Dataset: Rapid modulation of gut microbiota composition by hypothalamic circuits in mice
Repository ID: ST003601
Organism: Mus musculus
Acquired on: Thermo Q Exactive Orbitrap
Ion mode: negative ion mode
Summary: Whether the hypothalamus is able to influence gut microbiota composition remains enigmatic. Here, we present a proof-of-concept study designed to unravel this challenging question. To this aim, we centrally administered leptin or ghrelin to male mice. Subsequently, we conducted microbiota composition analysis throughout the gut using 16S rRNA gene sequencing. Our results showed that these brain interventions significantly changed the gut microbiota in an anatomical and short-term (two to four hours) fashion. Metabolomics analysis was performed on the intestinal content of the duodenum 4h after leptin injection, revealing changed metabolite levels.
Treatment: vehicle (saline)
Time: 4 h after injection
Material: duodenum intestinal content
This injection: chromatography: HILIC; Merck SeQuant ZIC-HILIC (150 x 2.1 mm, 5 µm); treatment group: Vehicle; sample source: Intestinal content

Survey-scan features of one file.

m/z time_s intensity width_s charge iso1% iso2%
90.9816 37 1.2e5 33 - - -
182.9246 37 5.6e4 23 - - -
91.0162 37 4.7e4 30 - - -
94.0121 37 2.2e4 33 - - -
150.0320 37 2.1e4 30 - - -
91.0228 37 1.9e4 36 - - -
66.0097 41 3.6e5 17 - - -
157.8732 41 2.3e4 17 - - -
176.8441 41 2.0e4 26 - - -
91.0096 44 1.2e5 17 - - -
183.0013 44 1.1e5 37 - - -
132.8692 47 8.2e5 30 - - -
333.1711 47 2.7e5 10 - - -
421.2265 47 1.7e5 14 - - -
351.1820 47 1.5e5 10 - - -
347.1867 47 1.0e5 24 - - -
229.0861 47 3.7e4 30 - - -
293.1787 51 6.5e5 14 - - -
565.2845 51 4.1e5 14 - - -
353.2004 51 3.8e5 17 - - -
567.3004 54 7.4e5 13 - - -
281.2486 54 1.7e5 30 - - -
349.2394 54 9.4e4 20 - - -
423.2753 57 8.4e5 10 - - -
375.1848 57 7.3e5 17 - - -
299.1491 57 6.1e5 20 - - -
295.2280 57 5.1e5 14 - - -
279.2330 57 4.9e5 30 - - -
377.1985 57 4.7e5 14 1 21 -
271.2276 57 4.0e5 27 - - -
391.2433 57 3.9e5 14 - - -
493.3170 57 3.5e5 14 - - -
375.2757 57 2.9e5 14 - - -
511.2731 57 2.6e5 10 - - -
391.1778 57 2.4e5 20 - - -
267.1601 57 2.3e5 14 - - -
293.0495 57 2.0e5 10 - - -
363.1816 57 1.9e5 30 - - -
299.2591 57 1.9e5 14 - - -
325.2385 57 1.6e5 40 - - -
255.2330 57 7.8e4 37 - - -
381.1925 57 6.7e4 20 - - -
79.9550 57 4.5e4 20 - - -
66.0097 61 3.9e5 10 - - -
554.3172 61 2.1e5 37 - - -
151.0273 61 1.9e5 14 - - -
116.0367 61 1.3e5 17 - - -
102.0206 61 1.1e5 17 - - -
409.1877 61 1.1e5 10 - - -
142.0521 61 6.7e4 63 - - -
145.0631 61 5.8e4 50 - - -
201.1253 61 5.0e4 24 - - -
91.0018 64 5.2e5 73 - - -
377.1609 64 4.7e5 17 - - -
135.9722 64 4.3e5 13 - - -
515.2664 64 3.5e5 10 - - -
96.0100 64 3.0e5 17 - - -
91.0083 64 2.2e5 24 - - -
124.5756 64 1.3e5 10 - - -
122.0010 64 9.1e4 99 - - -
313.0994 68 7.0e5 17 - - -
315.0964 68 2.4e5 33 - - -
395.2082 68 2.1e5 17 - - -
211.0983 68 1.7e5 17 - - -
278.1068 68 1.7e5 13 - - -
484.2735 68 7.7e4 13 - - -
132.0501 68 6.6e4 27 - - -
164.0477 68 3.6e4 20 - - -
138.0209 71 6.1e5 17 - - -
185.0828 71 5.2e5 13 - - -
148.0450 71 5.0e5 10 - - -
393.1922 71 4.9e5 24 1 22 -
233.1550 71 4.4e5 17 1 15 -
121.0057 71 3.3e5 13 - - -
134.8960 71 2.5e5 43 - - -
379.1764 71 1.3e5 23 - - -
280.0608 71 1.2e5 13 - - -
126.0210 71 9.8e4 13 - - -
137.0004 71 8.8e4 20 - - -
136.0528 71 6.4e4 16 - - -
153.0316 71 6.1e4 23 - - -
140.0114 71 5.7e4 20 - - -
256.0773 71 3.7e4 16 - - -
281.0989 74 3.8e5 16 - - -
253.1811 74 3.2e5 13 - - -
118.0173 74 1.3e5 13 - - -
109.0420 74 1.0e5 20 - - -
110.0009 74 6.8e4 167 - - -
110.9771 74 5.7e4 17 - - -
169.0882 74 5.5e4 13 - - -
137.0368 74 3.8e4 20 - - -
121.0420 74 3.5e4 13 - - -
101.0255 78 7.0e5 13 - - -
201.1139 78 6.9e5 10 - - -
218.9656 78 4.8e5 26 - - -
134.0009 78 4.0e5 17 - - -
436.2549 78 2.7e5 17 - - -
450.2343 78 2.3e5 10 - - -
351.2179 78 1.7e5 13 - - -
227.0931 78 1.7e5 13 - - -
